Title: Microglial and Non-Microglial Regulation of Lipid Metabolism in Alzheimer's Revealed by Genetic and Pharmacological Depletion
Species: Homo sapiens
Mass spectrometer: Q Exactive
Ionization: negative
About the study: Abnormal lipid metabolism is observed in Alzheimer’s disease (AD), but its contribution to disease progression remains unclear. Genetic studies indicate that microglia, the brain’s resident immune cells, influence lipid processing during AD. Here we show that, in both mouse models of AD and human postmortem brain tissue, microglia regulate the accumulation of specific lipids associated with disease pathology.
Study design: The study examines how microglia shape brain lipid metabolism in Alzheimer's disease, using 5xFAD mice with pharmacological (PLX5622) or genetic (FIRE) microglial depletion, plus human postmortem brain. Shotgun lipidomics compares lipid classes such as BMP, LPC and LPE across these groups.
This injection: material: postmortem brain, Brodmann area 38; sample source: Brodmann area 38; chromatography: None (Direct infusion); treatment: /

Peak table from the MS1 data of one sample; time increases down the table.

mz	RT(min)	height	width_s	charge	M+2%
596.351	2.87	7.6e4	9	-	-
581.948	2.87	6.6e4	7	-	-
652.341	2.89	7.4e4	5	-	-
646.366	2.89	6.6e4	10	-	-
995.472	2.89	6.2e4	6	-	-
776.516	2.89	6.2e4	5	-	-
675.935	2.89	5.2e4	3	-	-
828.569	2.90	6.6e4	7	-	-
807.567	2.90	5.4e4	7	-	-
847.525	2.90	7.7e4	23	-	-
889.554	2.90	7.3e4	4	-	-
741.010	2.91	7.7e4	6	-	-
822.572	2.91	7.3e4	5	-	-
903.599	2.93	7.7e4	9	-	-
844.557	2.94	6.9e4	7	-	-
575.942	2.94	6.6e4	4	-	-
723.450	2.94	6.5e4	7	-	-
892.479	2.94	6.0e4	3	-	-
682.440	2.94	5.3e4	3	-	-
582.278	2.95	7.1e4	12	-	-
701.414	2.95	6.1e4	4	-	-
872.834	2.96	6.5e4	2	-	-
632.351	2.97	6.4e4	4	-	-
754.422	2.97	5.8e4	8	-	-
843.531	2.98	5.6e4	5	-	-
762.514	2.99	7.8e4	9	-	-
881.493	2.99	7.8e4	15	-	-
684.581	2.99	7.6e4	17	-	-
602.341	2.99	7.4e4	14	-	-
741.483	2.99	7.2e4	11	-	-
753.010	2.99	6.9e4	4	-	-
912.516	2.99	6.6e4	10	-	-
783.530	2.99	6.6e4	5	-	-
794.943	2.99	6.0e4	6	-	-
908.529	3.00	7.4e4	15	-	-
752.553	3.00	7.1e4	6	-	-
674.478	3.04	7.7e4	10	-	-
581.428	3.04	7.6e4	6	-	-
683.495	3.04	7.3e4	10	-	-
648.382	3.04	6.4e4	11	-	-
620.351	3.04	6.0e4	8	-	-
810.938	3.04	5.8e4	12	-	-
871.546	3.04	7.6e4	30	-	-
574.309	3.04	6.4e4	7	-	-
984.817	3.04	5.8e4	9	-	-
731.498	3.05	6.5e4	3	-	-
759.511	3.05	6.2e4	5	-	-
872.833	3.06	7.6e4	6	-	-
629.369	3.06	7.3e4	21	-	-
588.488	3.07	7.5e4	2	-	-
676.942	3.07	7.3e4	3	-	-
673.387	3.07	7.1e4	4	-	-
889.555	3.07	6.9e4	7	-	-
783.494	3.07	6.4e4	5	-	-
680.951	3.11	6.8e4	12	-	-
852.495	3.13	7.6e4	9	-	-
903.598	3.13	6.6e4	13	-	-
820.528	3.14	7.4e4	4	-	-
567.431	3.14	7.3e4	6	-	-
634.330	3.14	7.0e4	4	-	-
753.482	3.14	6.5e4	4	2	-
983.838	3.14	6.5e4	14	-	-
935.524	3.14	5.4e4	6	-	-
567.530	3.15	7.0e4	5	-	-
552.268	3.15	6.7e4	5	-	-
701.989	3.15	6.1e4	8	-	-
586.346	3.15	5.8e4	7	-	-
590.946	3.16	7.6e4	4	-	-
762.515	3.16	6.9e4	10	-	-
783.531	3.16	6.8e4	5	-	-
879.493	3.16	6.5e4	16	-	-
919.537	3.17	6.0e4	7	-	-
676.943	3.17	5.8e4	4	-	-
912.516	3.17	7.0e4	8	-	-
852.531	3.17	6.9e4	6	-	-
690.392	3.17	6.1e4	12	-	-
617.365	3.17	5.9e4	4	-	-
828.569	3.19	7.2e4	12	-	-
582.278	3.19	7.1e4	4	-	-
831.531	3.19	7.1e4	5	-	-
729.556	3.19	6.5e4	7	-	-
646.366	3.19	6.2e4	6	-	-
809.566	3.19	5.1e4	5	-	-
564.275	3.20	7.2e4	4	-	-
652.341	3.20	5.9e4	7	-	-
595.883	3.21	7.5e4	6	-	-
726.365	3.22	7.7e4	10	-	-
885.495	3.22	6.9e4	5	-	-
855.514	3.24	7.6e4	3	-	-
795.529	3.24	6.7e4	10	-	-
588.488	3.24	6.1e4	4	-	-
766.509	3.24	7.7e4	11	-	-
607.380	3.25	7.7e4	10	-	-
951.527	3.25	7.5e4	6	-	-
995.472	3.25	6.2e4	4	-	-
716.408	3.25	5.9e4	5	-	-
572.476	3.26	7.8e4	6	-	-
809.663	3.26	6.5e4	10	-	-
585.483	3.26	6.4e4	9	-	-
919.538	3.26	5.9e4	5	-	-
